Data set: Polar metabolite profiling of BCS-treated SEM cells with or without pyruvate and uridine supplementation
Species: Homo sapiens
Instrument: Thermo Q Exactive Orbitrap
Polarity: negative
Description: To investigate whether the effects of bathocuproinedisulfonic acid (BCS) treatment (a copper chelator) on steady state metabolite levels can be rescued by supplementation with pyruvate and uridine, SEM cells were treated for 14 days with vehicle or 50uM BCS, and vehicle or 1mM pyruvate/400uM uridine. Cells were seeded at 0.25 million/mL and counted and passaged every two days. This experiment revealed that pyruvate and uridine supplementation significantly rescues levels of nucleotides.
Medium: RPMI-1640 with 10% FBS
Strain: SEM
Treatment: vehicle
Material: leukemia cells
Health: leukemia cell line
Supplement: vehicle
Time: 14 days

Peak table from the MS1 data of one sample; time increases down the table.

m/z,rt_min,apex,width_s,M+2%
141.019,7.19,3.5e5,10,-
744.988,7.19,2.8e5,6,-
157.025,7.19,2.4e5,10,-
364.808,7.19,2.2e5,9,-
189.040,7.19,1.9e5,9,-
365.183,7.19,1.9e5,7,-
116.035,7.19,1.5e5,13,-
113.035,7.19,1.5e5,9,-
351.959,7.19,1.2e5,9,-
333.046,7.19,1.2e5,7,-
342.983,7.19,1.0e5,9,-
256.046,7.19,9.8e4,6,-
293.051,7.19,9.0e4,10,-
139.999,7.19,6.8e4,9,-
291.008,7.21,4.8e5,9,-
386.972,7.21,4.1e5,9,14
340.991,7.21,3.2e5,7,-
439.044,7.21,9.1e4,7,-
344.040,7.21,8.6e4,8,-
123.999,7.21,1.4e6,7,-
249.061,7.21,1.1e6,9,-
120.999,7.21,9.0e5,9,-
593.959,7.21,5.9e5,7,-
565.005,7.21,5.0e5,6,12
292.011,7.21,3.5e5,10,-
390.048,7.21,3.3e5,7,-
203.019,7.21,3.3e5,9,-
319.048,7.21,3.2e5,5,-
280.068,7.21,2.9e5,9,-
71.014,7.21,2.7e5,9,-
122.007,7.21,2.6e5,10,-
231.051,7.21,2.5e5,10,-
91.249,7.21,2.3e5,9,-
207.051,7.21,2.1e5,26,-
372.971,7.21,2.1e5,9,-
368.983,7.21,2.1e5,9,-
288.975,7.21,1.5e5,7,-
134.049,7.21,1.4e5,9,-
201.981,7.21,1.4e5,9,-
595.975,7.21,1.2e5,9,-
